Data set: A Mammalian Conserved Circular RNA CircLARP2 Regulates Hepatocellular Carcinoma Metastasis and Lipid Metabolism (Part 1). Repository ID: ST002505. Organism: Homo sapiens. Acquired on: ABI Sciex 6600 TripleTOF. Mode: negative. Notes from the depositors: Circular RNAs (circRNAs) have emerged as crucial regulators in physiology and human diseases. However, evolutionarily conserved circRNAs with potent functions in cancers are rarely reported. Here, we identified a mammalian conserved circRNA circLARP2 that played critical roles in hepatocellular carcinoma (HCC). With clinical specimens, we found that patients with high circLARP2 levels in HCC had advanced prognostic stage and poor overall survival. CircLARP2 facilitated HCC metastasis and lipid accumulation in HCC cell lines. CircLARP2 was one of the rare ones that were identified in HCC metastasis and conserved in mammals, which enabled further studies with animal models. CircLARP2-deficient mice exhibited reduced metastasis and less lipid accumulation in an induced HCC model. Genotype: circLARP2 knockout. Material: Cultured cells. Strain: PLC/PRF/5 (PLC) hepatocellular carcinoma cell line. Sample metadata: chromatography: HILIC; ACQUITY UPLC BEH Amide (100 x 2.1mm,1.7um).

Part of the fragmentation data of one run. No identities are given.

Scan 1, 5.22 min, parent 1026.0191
idx         m/z         Intensität
===================================
1           305.031     999
2           738.987     939
3           387.034     744
4           141.021     697
5           656.988     531
6           469.029     515
7           223.016     357
8           551.041     357
9           657.014     357
10          820.980     357
11          698.020     268
12          902.983     268
13          388.021     179
14          410.981     179
15          534.000     179
16          574.969     179
17          574.999     179
18          616.020     179

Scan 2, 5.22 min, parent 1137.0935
idx         m/z         Intensität
===================================
1           387.023     999
2           469.029     775
3           551.035     698
4           305.029     621
5           715.036     603
6           633.033     584
7           1066.996    363
8           797.013     327
9           984.999     290
10          634.031     265
11          902.987     226
12          820.988     217
13          223.020     143
14          141.016     132
15          961.028     132
16          1068.001    132
17          552.028     106
18          738.964     106

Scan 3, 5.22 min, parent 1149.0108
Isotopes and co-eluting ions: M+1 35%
idx         m/z         Intensität
===================================
1           984.999     999
2           902.999     800
3           820.996     636
4           1067.010    242
5           738.995     192
6           656.999     57
7           904.000     47
8           986.009     45
9           1148.997    41
10          822.003     37
11          1068.020    24
12          574.992     24

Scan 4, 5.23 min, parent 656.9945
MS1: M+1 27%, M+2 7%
idx         m/z         Intensität
===================================
1           328.987     999
2           410.995     719
3           246.983     144
4           141.020     45
5           493.003     37
6           329.992     22

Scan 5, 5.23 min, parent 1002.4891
idx         m/z         Intensität
===================================
1           387.028     999
2           469.020     922
3           551.025     857
4           633.023     809
5           715.028     808
6           305.021     801
7           797.029     567
8           410.981     516
9           879.038     447
10          716.028     328
11          574.999     324
12          961.063     288
13          492.991     281
14          634.027     277
15          141.020     270
16          470.028     258
17          552.031     253
18          798.045     242

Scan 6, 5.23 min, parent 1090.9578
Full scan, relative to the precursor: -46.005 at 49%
idx         m/z         Intensität
===================================
1           926.971     999
2           821.004     801
3           844.971     771
4           902.987     764
5           738.999     747
6           1008.970    743
7           656.988     662
8           903.046     352
9           762.968     242
10          985.025     239
11          574.989     227
12          305.021     162
13          1090.946    156
14          984.990     152
15          575.009     145
16          410.990     116
17          387.014     87
18          387.028     87

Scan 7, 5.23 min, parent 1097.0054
idx         m/z         Intensität
===================================
1           387.023     999
2           469.020     935
3           305.021     826
4           633.030     729
5           715.025     547
6           797.037     500
7           551.041     480
8           879.038     424
9           141.015     414
10          223.016     352
11          1043.044    251
12          634.034     234
13          961.037     225
14          985.016     214
15          552.041     197
16          902.991     197
17          1067.992    197
18          1069.016    197

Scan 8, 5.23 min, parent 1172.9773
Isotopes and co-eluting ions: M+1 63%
idx         m/z         Intensität
===================================
1           1008.961    999
2           1090.960    816
3           926.962     462
4           1172.964    458
5           844.955     215
6           305.014     93
7           633.044     93
8           387.023     74
9           469.023     74
10          715.028     74
11          762.956     74
12          1091.967    74
13          141.015     56
14          551.015     56
15          879.034     56
16          1091.930    56
17          223.018     37
18          388.029     37

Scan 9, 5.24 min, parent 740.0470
idx         m/z         Intensität
===================================
1           411.988     999
2           410.984     937
3           328.984     509
4           493.990     440
5           329.987     310
6           575.990     219
7           492.979     188
8           246.981     85
9           412.989     73
10          574.979     48
11          330.998     41
12          657.997     41
13          141.020     33
14          494.984     33
15          495.024     33
16          577.002     33

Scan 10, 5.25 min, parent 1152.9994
idx         m/z         Intensität
===================================
1           387.026     999
2           551.022     874
3           469.029     834
4           305.022     701
5           715.040     616
6           633.026     562
7           141.016     556
8           879.047     449
9           797.037     398
10          961.046     344
11          1043.027    290
12          634.049     242
13          223.018     240
14          1126.018    212
15          1125.051    209
16          716.032     203
17          798.041     203
18          552.038     170

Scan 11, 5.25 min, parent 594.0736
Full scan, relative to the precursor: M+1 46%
idx         m/z         Intensität
===================================
1           184.058     999
2           141.016     515
3           266.066     197
4           348.067     180
5           223.016     167
6           305.021     111
7           59.017      75
8           102.055     75
9           430.066     60
10          102.062     30
11          142.022     30
12          185.055     30
13          307.029     30
14          430.078     30

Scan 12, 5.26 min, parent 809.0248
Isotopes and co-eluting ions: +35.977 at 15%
idx         m/z         Intensität
===================================
1           141.018     999
2           305.023     714
3           739.001     534
4           656.998     490
5           387.025     459
6           223.018     339
7           574.981     197
8           469.022     159
9           410.984     126
10          492.981     97
11          739.991     63
12          551.028     53
13          59.019      46
14          306.035     38
15          575.996     34
16          657.986     34
17          142.021     27
18          187.023     27

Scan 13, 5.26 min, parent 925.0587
idx         m/z         Intensität
===================================
1           597.032     999
2           433.029     926
3           701.007     801
4           305.026     745
5           515.030     581
6           537.020     553
7           141.018     395
8           387.019     395
9           618.995     395
10          223.018     316
11          783.008     316
12          351.012     237
13          373.006     237
14          469.016     237
15          551.018     237
16          679.035     237
17          59.015      158
18          187.017     158

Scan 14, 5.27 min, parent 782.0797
idx         m/z         Intensität
===================================
1           305.023     999
2           291.006     808
3           387.028     722
4           454.059     679
5           373.009     535
6           223.016     354
7           141.016     349
8           372.071     335
9           469.013     272
10          455.000     225
11          536.060     205
12          208.999     167
13          536.080     167
14          537.004     167
15          208.054     134
16          348.064     134
17          454.017     134
18          455.060     100

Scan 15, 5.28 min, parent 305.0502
idx         m/z         Intensität
===================================
1           59.018      999
2           141.016     301

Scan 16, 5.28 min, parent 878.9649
idx         m/z         Intensität
===================================
1           387.023     999
2           469.026     679
3           551.028     582
4           305.021     367
5           633.033     192
6           141.016     61
7           223.020     59
8           715.036     36

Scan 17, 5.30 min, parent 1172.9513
idx         m/z         Intensität
===================================
1           1008.960    999
2           1090.968    967
3           1172.958    499
4           926.957     461
5           844.983     160
6           762.967     69
7           1091.961    65
8           1009.973    50
9           927.954     44
10          469.026     32
11          879.045     29
12          141.018     21
13          387.022     21
14          551.034     21
15          633.043     21
16          680.937     21
17          715.046     21
18          797.064     21

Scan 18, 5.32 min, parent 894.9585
idx         m/z         Intensität
===================================
1           387.019     999
2           469.025     774
3           551.027     739
4           305.023     468
5           633.025     318
6           223.022     113
7           566.990     94
8           141.014     81
9           484.998     75
10          715.042     60
11          649.005     51
12          402.998     46
13          552.034     31
14          470.048     29
15          470.015     24
16          388.026     22

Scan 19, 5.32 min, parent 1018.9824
idx         m/z         Intensität
===================================
1           690.987     999
2           794.959     910
3           876.967     860
4           772.978     484
5           608.981     462
6           854.999     414
7           958.963     363
8           712.966     347
9           526.977     319
10          469.022     216
11          551.031     204
12          444.982     163
13          387.033     145
14          877.966     95
15          141.023     93
16          936.999     87
17          305.021     69
18          630.952     69

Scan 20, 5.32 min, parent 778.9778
idx         m/z         Intensität
===================================
1           141.019     999
2           614.991     999
3           223.022     749
4           410.989     749
5           450.968     749
6           532.980     749
7           59.014      500
8           370.022     500
9           387.033     500
10          492.993     500
11          614.967     500
12          328.994     250
13          451.004     250
14          473.091     250
15          533.013     250
16          598.949     250
17          615.022     250
18          680.929     250

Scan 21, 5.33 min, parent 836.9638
idx         m/z         Intensität
===================================
1           387.028     999
2           551.024     490
3           305.021     462
4           469.022     437
5           410.983     337
6           141.016     323
7           574.988     306
8           633.029     279
9           223.024     228
10          715.039     149
11          656.987     123
12          492.978     85
13          797.020     68
14          328.981     51
15          59.017      34
16          385.812     34
17          448.049     34
18          492.950     34

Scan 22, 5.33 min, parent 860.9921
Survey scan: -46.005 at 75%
idx         m/z         Intensität
===================================
1           614.977     999
2           387.017     941
3           469.016     851
4           141.018     748
5           305.019     541
6           696.976     541
7           410.966     406
8           532.971     406
9           696.998     406
10          715.024     406
11          187.021     271
12          223.016     271
13          450.977     271
14          469.044     271
15          492.990     271
16          574.968     271
17          632.997     271
18          633.043     271

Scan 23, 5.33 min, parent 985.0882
idx         m/z         Intensität
===================================
1           738.994     999
2           820.995     715
3           656.991     605
4           574.988     222
5           902.990     153
6           492.990     81
7           410.983     75
8           739.999     66
9           821.998     50
10          657.982     31

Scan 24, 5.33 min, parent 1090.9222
idx         m/z         Intensität
===================================
1           926.965     999
2           1008.968    945
3           844.966     507
4           738.994     499
5           656.995     419
6           762.948     285
7           820.991     246
8           680.958     175
9           575.002     151
10          903.028     77
11          902.981     75
12          492.993     71
13          551.031     65
14          141.016     52
15          410.981     52
16          739.995     52
17          927.971     52
18          1009.986    52

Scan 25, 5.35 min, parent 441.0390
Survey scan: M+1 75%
idx         m/z         Intensität
===================================
1           277.041     999
2           195.037     487
3           259.035     448
4           113.992     179
5           141.014     179
6           196.057     179
7           259.022     179
8           72.995      137
9           177.027     137
10          59.014      90
11          114.022     90
12          136.002     90
13          178.008     90
14          217.998     90
15          246.982     90
16          277.073     90
17          328.984     90
18          359.034     90

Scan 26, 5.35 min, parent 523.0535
idx         m/z         Intensität
===================================
1           277.045     999
2           141.016     273
3           59.015      174
4           328.979     170
5           246.978     168
6           359.042     142
7           196.055     137
8           195.037     112
9           410.987     99
10          259.031     79
11          328.994     79
12          154.992     60
13          177.027     60
14          218.000     60
15          330.990     60
16          410.975     60
17          411.984     60
18          72.993      39

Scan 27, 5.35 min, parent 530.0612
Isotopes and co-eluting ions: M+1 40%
idx         m/z         Intensität
===================================
1           284.054     999
2           202.046     392
3           366.057     206
4           141.016     93
5           202.028     91
6           118.971     73
7           201.025     56
8           285.050     56
9           116.978     37
10          119.977     37
11          142.021     37
12          203.050     37
13          277.036     37
14          328.984     37

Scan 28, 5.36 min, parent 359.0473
idx         m/z         Intensität
===================================
1           195.043     999
2           136.004     666
3           177.029     666
4           72.993      333
5           153.028     333
6           155.001     333

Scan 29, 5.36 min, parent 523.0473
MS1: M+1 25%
idx         m/z         Intensität
===================================
1           277.038     999
2           141.019     138
3           359.041     138
4           177.029     92
5           195.035     92
6           196.061     92
7           328.984     92
8           59.010      46
9           154.988     46
10          218.000     46
11          259.024     46
12          276.180     46
13          341.043     46
14          381.000     46
15          410.980     46
16          411.972     46
17          412.980     46

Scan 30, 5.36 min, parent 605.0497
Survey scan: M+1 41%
idx         m/z         Intensität
===================================
1           277.038     999
2           141.016     741
3           359.039     344
4           410.986     276
5           196.063     207
6           328.981     207
7           412.988     207
8           195.037     138
9           360.056     138
10          441.045     138
11          59.011      69
12          61.014      69
13          113.995     69
14          223.018     69
15          277.995     69
16          305.009     69
17          381.016     69
18          411.978     69

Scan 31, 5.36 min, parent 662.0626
idx         m/z         Intensität
===================================
1           170.044     999
2           408.012     999
3           305.013     749
4           334.041     749
5           171.025     500
6           223.024     500
7           326.014     500
8           334.065     500
9           335.028     500
10          407.995     500
11          141.013     250
12          252.034     250
13          252.054     250
14          253.023     250
15          416.044     250
16          526.960     250
17          548.951     250

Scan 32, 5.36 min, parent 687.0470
idx         m/z         Intensität
===================================
1           359.047     999
2           141.018     501
3           277.043     343
4           441.054     274
5           359.028     273
6           277.057     206
7           574.978     206
8           576.994     206
9           59.012      137
10          142.017     137
11          142.024     137
12          154.999     137
13          196.055     137
14          223.020     137
15          305.021     137
16          334.052     137
17          335.028     137
18          410.986     137

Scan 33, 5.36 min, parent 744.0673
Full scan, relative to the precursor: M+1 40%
idx         m/z         Intensität
===================================
1           223.018     999
2           305.021     982
3           416.044     802
4           141.016     780
5           334.047     746
6           387.016     679
7           498.051     623
8           252.043     354
9           335.031     354
10          387.044     354
11          387.052     354
12          417.033     354
13          170.042     236
14          362.977     236
15          469.022     236
16          630.944     236
17          712.936     236
18          712.958     236

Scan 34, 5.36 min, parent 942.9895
idx         m/z         Intensität
===================================
1           305.021     999
2           614.980     741
3           696.976     726
4           223.022     641
5           141.023     565
6           778.959     530
7           860.991     424
8           387.019     318
9           656.980     318
10          738.997     318
11          469.001     212
12          469.016     212
13          532.980     212
14          574.991     212
15          697.966     212
16          844.953     212
17          59.014      106
18          252.047     106

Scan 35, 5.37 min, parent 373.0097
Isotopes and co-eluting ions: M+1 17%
idx         m/z         Intensität
===================================
1           126.999     999
2           59.012      695
3           141.019     695
4           44.996      139
5           45.007      139
6           127.996     139
7           221.840     139
8           222.045     139
9           222.844     139
10          223.139     139
11          224.761     139
12          225.138     139
13          227.037     139
14          228.889     139

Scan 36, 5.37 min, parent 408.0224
idx         m/z         Intensität
===================================
1           283.010     999
2           163.052     357
3           326.016     254
4           261.022     190
5           127.003     143
6           78.956      95
7           126.993     95
8           91.031      48
9           96.967      48
10          135.045     48
11          135.055     48
12          141.014     48
13          145.036     48
14          244.060     48

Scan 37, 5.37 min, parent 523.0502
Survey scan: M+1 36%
idx         m/z         Intensität
===================================
1           277.043     999
2           141.013     486
3           196.059     291
4           326.016     291
5           359.036     291
6           141.023     194
7           218.002     194
8           259.030     194
9           282.999     194
10          328.973     194
11          410.980     194
12          114.021     97
13          114.055     97
14          163.052     97
15          177.020     97
16          195.031     97
17          246.982     97
18          261.020     97

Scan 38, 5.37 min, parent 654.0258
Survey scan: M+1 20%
idx         m/z         Intensität
===================================
1           408.012     999
2           490.015     125
3           326.014     114
4           171.025     46
5           252.054     46
6           409.023     46
7           347.998     23
8           408.995     23
9           489.984     23

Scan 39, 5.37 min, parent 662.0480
idx         m/z         Intensität
===================================
1           170.044     999
2           171.029     999
3           252.047     999
4           305.018     999
5           334.044     999
6           408.012     999
7           387.030     749
8           408.040     749
9           141.018     500
10          223.018     500
11          326.003     500
12          334.029     500
13          526.976     500
14          59.015      250
15          305.036     250
16          325.988     250
17          335.026     250
18          416.044     250

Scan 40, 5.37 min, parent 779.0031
idx         m/z         Intensität
===================================
1           141.016     999
2           532.967     523
3           410.992     392
4           532.951     392
5           59.017      261
6           170.040     261
7           387.016     261
8           614.966     261
9           615.008     261
10          696.983     261
11          762.920     261
12          223.024     131
13          328.978     131
14          334.039     131
15          335.010     131
16          450.953     131
17          469.022     131
18          492.981     131

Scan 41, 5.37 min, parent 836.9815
idx         m/z         Intensität
===================================
1           305.028     999
2           410.983     925
3           574.981     779
4           492.990     633
5           387.027     544
6           551.024     398
7           656.987     398
8           141.016     319
9           223.016     319
10          469.007     239
11          469.037     239
12          590.967     239
13          633.032     239
14          672.973     239
15          715.034     239
16          328.976     159
17          508.960     159
18          509.001     159

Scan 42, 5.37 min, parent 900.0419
idx         m/z         Intensität
===================================
1           654.008     999
2           736.025     605
3           572.033     505
4           490.015     403
5           408.015     383
6           571.990     381
7           490.030     230
8           818.010     230
9           410.978     153
10          469.022     153
11          574.981     153
12          655.004     153
13          737.035     153
14          141.014     77
15          223.020     77
16          328.976     77
17          387.019     77
18          492.981     77

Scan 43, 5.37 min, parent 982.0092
idx         m/z         Intensität
===================================
1           654.023     999
2           736.021     455
3           490.018     272
4           818.026     268
5           572.003     137
6           900.019     137
7           817.982     136
8           408.003     91
9           572.050     91
10          899.990     91
11          141.021     46
12          387.005     46
13          469.016     46
14          490.037     46
15          491.023     46
16          655.036     46
17          656.976     46
18          698.004     46

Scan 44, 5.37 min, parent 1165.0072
idx         m/z         Intensität
===================================
1           902.989     999
2           1000.959    939
3           985.014     501
4           1001.008    496
5           820.987     373
6           918.995     360
7           797.036     340
8           1082.962    328
9           836.971     313
10          633.028     275
11          715.038     263
12          879.044     263
13          1043.042    263
14          551.034     210
15          633.007     210
16          739.001     210
17          961.017     210
18          1001.048    210

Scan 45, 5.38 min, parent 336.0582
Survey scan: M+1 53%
idx         m/z         Intensität
===================================
1           110.041     999
2           72.997      400
3           114.021     400
4           59.009      200
5           78.964      200
6           89.019      200
7           89.031      200
8           90.036      200
9           110.984     200
10          154.091     200
11          155.001     200
12          155.050     200
13          173.053     200
14          192.998     200
15          225.028     200

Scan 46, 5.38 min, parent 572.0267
idx         m/z         Intensität
===================================
1           326.004     999
2           408.015     903
3           283.010     175
4           282.999     87
5           141.013     44
6           170.042     44
7           171.026     44
8           327.006     44
9           409.020     44

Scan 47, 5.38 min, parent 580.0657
idx         m/z         Intensität
===================================
1           141.014     999
2           171.033     520
3           170.040     486
4           252.058     291
5           326.016     194
6           334.044     194
7           408.007     194
8           89.022      97
9           223.018     97
10          253.021     97
11          305.016     97
12          335.034     97
13          408.021     97

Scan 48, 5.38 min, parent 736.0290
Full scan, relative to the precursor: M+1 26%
idx         m/z         Intensität
===================================
1           408.018     999
2           490.009     783
3           572.017     117
4           141.018     78
5           170.035     78
6           305.026     78
7           326.024     78
8           409.020     78
9           326.004     39
10          490.999     39
11          491.036     39
12          654.005     39

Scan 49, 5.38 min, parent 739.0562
idx         m/z         Intensität
===================================
1           410.984     999
2           328.984     364
3           492.984     281
4           574.995     117
5           246.978     38
6           411.990     31

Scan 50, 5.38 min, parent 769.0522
idx         m/z         Intensität
===================================
1           410.986     999
2           328.984     355
3           492.990     230
4           574.988     140
5           141.014     76
6           359.042     59
7           305.019     47
8           411.981     47
9           246.971     35
10          493.992     35
11          523.062     35
12          142.019     24
13          223.020     24
14          329.991     24
15          360.051     24
16          387.014     24
17          441.028     24
18          523.033     24

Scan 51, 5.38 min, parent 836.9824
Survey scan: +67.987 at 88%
idx         m/z         Intensität
===================================
1           410.984     999
2           492.990     809
3           574.981     580
4           305.021     346
5           387.019     344
6           656.998     340
7           328.976     232
8           469.025     186
9           551.024     186
10          633.043     186
11          715.050     186
12          141.024     139
13          508.963     139
14          672.959     139
15          715.027     139
16          223.018     93
17          345.011     93
18          449.064     93

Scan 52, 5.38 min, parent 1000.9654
idx         m/z         Intensität
===================================
1           738.982     999
2           820.999     792
3           656.987     700
4           551.027     536
5           836.976     473
6           754.989     458
7           633.029     310
8           469.019     276
9           387.022     271
10          305.021     242
11          797.032     188
12          672.970     185
13          918.961     165
14          141.021     149
15          492.984     149
16          574.978     149
17          715.016     149
18          223.028     119

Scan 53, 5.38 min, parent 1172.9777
idx         m/z         Intensität
===================================
1           1008.968    999
2           1090.963    874
3           926.970     484
4           844.946     166
5           1009.973    62
6           762.959     61
7           1091.961    57
8           738.990     34
9           305.016     25
10          469.047     25
11          598.950     25
12          680.947     25
13          927.954     25
14          1009.919    25

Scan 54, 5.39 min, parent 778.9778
idx         m/z         Intensität
===================================
1           532.971     999
2           410.981     629
3           141.018     381
4           328.979     381
5           614.984     381
6           368.971     286
7           450.980     286
8           492.975     286
9           410.958     191
10          574.995     191
11          696.958     191
12          696.984     191
13          762.975     191
14          59.010      95
15          223.024     95
16          305.011     95
17          315.026     95
18          329.966     95

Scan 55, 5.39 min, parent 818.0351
idx         m/z         Intensität
===================================
1           490.018     999
2           408.018     782
3           654.005     489
4           572.027     426
5           654.034     424
6           410.995     256
7           736.033     171
8           135.032     85
9           141.011     85
10          223.020     85
11          305.028     85
12          326.014     85
13          450.960     85
14          491.011     85
15          532.977     85
16          571.973     85
17          594.015     85
18          654.063     85

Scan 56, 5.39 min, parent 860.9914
idx         m/z         Intensität
===================================
1           696.995     999
2           532.984     612
3           614.967     609
4           410.986     489
5           574.998     489
6           614.956     486
7           141.019     367
8           387.017     367
9           490.012     367
10          739.009     367
11          450.971     245
12          492.984     245
13          778.987     245
14          779.018     245
15          305.016     122
16          328.971     122
17          408.007     122
18          408.035     122

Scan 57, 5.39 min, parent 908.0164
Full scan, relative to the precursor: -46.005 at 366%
idx         m/z         Intensität
===================================
1           141.018     999
2           305.021     999
3           387.025     999
4           580.057     799
5           223.024     599
6           416.047     599
7           498.045     599
8           551.027     599
9           306.028     400
10          334.052     400
11          335.034     400
12          416.067     400
13          417.036     400
14          469.025     400
15          581.021     400
16          633.032     400
17          662.043     400
18          662.065     400

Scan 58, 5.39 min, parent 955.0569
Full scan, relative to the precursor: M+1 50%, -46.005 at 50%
idx         m/z         Intensität
===================================
1           141.019     999
2           305.026     437
3           627.019     320
4           463.023     204
5           649.052     204
6           731.036     204
7           544.998     153
8           551.034     153
9           567.017     153
10          708.998     153
11          791.037     153
12          813.023     153
13          387.022     102
14          463.041     102
15          469.013     102
16          545.037     102
17          567.044     102
18          730.990     102

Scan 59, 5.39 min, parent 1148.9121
idx         m/z         Intensität
===================================
1           985.002     999
2           902.998     857
3           820.999     659
4           1067.008    339
5           738.994     175
6           656.995     70
7           986.003     42
8           387.019     36
9           904.008     29

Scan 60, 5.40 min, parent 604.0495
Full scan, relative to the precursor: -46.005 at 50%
idx         m/z         Intensität
===================================
1           141.014     999
2           410.989     854
3           492.984     542
4           328.976     438
5           59.015      191
6           574.991     158
7           412.001     129
8           440.039     91
9           462.022     91
10          223.016     68
11          246.987     68
12          358.038     68
13          493.009     68
14          493.995     68
15          142.021     46
16          155.001     46
17          277.038     46
18          305.011     46

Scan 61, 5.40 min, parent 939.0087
idx         m/z         Intensität
===================================
1           141.018     999
2           305.021     999
3           387.014     999
4           610.969     999
5           680.951     999
6           774.979     999
7           364.976     799
8           446.979     799
9           469.019     799
10          528.972     799
11          692.990     799
12          762.967     799
13          796.952     799
14          223.020     599
15          551.031     599
16          714.956     599
17          794.970     599
18          796.976     599

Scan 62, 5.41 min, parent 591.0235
idx         m/z         Intensität
===================================
1           141.019     999
2           223.022     598
3           328.984     370
4           305.026     263
5           345.019     189
6           246.982     174
7           263.012     174
8           59.016      104
9           427.009     104
10          224.030     70
11          263.035     70
12          263.044     70
13          327.019     70
14          387.027     70
15          410.980     70
16          142.016     35
17          156.978     35
18          181.007     35

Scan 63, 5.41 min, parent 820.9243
idx         m/z         Intensität
===================================
1           410.980     999
2           574.988     923
3           492.987     769
4           656.987     457
5           328.986     119
6           739.005     110
7           141.016     40
8           575.992     31
9           246.978     22

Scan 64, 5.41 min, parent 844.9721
idx         m/z         Intensität
===================================
1           410.978     999
2           574.981     563
3           492.987     530
4           680.947     292
5           598.942     243
6           656.994     228
7           328.981     183
8           246.980     76
9           411.987     76
10          141.016     57
11          516.945     57
12          738.978     57
13          762.951     57
14          223.016     38
15          305.016     38
16          434.967     38
17          657.992     38
18          762.920     38

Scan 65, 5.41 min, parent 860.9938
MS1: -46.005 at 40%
idx         m/z         Intensität
===================================
1           614.987     999
2           696.987     619
3           410.980     543
4           574.988     454
5           141.021     365
6           492.987     365
7           532.970     365
8           305.016     274
9           450.986     274
10          532.987     274
11          656.976     274
12          656.994     274
13          762.932     274
14          59.015      182
15          328.984     182
16          387.016     182
17          516.951     182
18          598.956     182

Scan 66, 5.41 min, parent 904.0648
idx         m/z         Intensität
===================================
1           657.996     999
2           739.998     702
3           576.002     641
4           656.994     558
5           574.988     413
6           492.990     362
7           410.989     294
8           739.005     287
9           493.992     239
10          821.990     214
11          411.987     202
12          740.989     80
13          658.995     70
14          141.021     63
15          823.021     63
16          328.986     50
17          576.977     50
18          412.977     38

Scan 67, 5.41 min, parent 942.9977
idx         m/z         Intensität
===================================
1           778.986     999
2           696.961     470
3           696.987     321
4           141.019     214
5           305.018     214
6           410.986     214
7           614.994     214
8           574.981     171
9           575.979     171
10          656.987     171
11          657.978     171
12          739.983     171
13          762.963     171
14          305.028     128
15          411.992     128
16          469.031     128
17          493.989     128
18          658.995     128

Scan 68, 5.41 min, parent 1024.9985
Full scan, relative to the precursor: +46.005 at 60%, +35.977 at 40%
idx         m/z         Intensität
===================================
1           696.972     999
2           844.962     821
3           860.987     773
4           778.971     615
5           305.026     591
6           680.954     504
7           762.932     504
8           762.963     504
9           860.946     504
10          926.956     504
11          942.991     504
12          141.016     403
13          469.025     403
14          861.036     403
15          926.969     403
16          942.974     403
17          387.019     303
18          779.025     303

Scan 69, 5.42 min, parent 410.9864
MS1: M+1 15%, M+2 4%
idx         m/z         Intensität
===================================
1           246.980     999
2           141.018     567
3           59.014      181
4           164.977     71

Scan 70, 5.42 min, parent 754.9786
idx         m/z         Intensität
===================================
1           410.983     999
2           492.980     524
3           141.018     316
4           328.978     240
5           574.988     137
6           387.019     120
7           305.021     93
8           449.063     69
9           223.022     55
10          426.968     55
11          469.019     55
12          508.963     55
13          246.982     41
14          411.978     41
15          427.006     41
16          531.052     41
17          590.943     41
18          590.953     41

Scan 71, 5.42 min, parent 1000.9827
idx         m/z         Intensität
===================================
1           738.993     999
2           820.991     519
3           656.998     373
4           754.969     365
5           836.971     339
6           672.962     217
7           574.991     195
8           492.993     186
9           902.998     181
10          410.980     122
11          551.040     86
12          918.952     86
13          305.028     69
14          328.984     69
15          387.033     69
16          469.013     69
17          879.028     69
18          657.034     68

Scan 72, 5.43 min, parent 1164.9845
idx         m/z         Intensität
===================================
1           903.002     999
2           918.978     806
3           1000.972    739
4           984.997     663
5           821.003     376
6           1082.952    319
7           738.974     314
8           836.987     223
9           1067.008    196
10          387.025     130
11          754.961     130
12          305.009     97
13          551.027     97
14          656.976     97
15          1164.982    97
16          574.991     65
17          633.014     65
18          715.049     65

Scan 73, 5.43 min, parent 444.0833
idx         m/z         Intensität
===================================
1           198.075     999
2           116.974     502
3           116.074     401
4           141.018     401
5           59.011      100

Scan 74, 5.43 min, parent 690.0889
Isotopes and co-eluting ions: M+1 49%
idx         m/z         Intensität
===================================
1           141.014     999
2           223.014     206
3           280.981     206
4           362.974     206
5           198.077     165
6           362.083     165
7           280.075     124
8           444.078     124
9           263.003     83
10          305.006     83
11          305.013     83
12          362.985     83
13          387.019     83
14          526.960     83
15          59.011      41
16          116.968     41
17          142.019     41
18          181.002     41
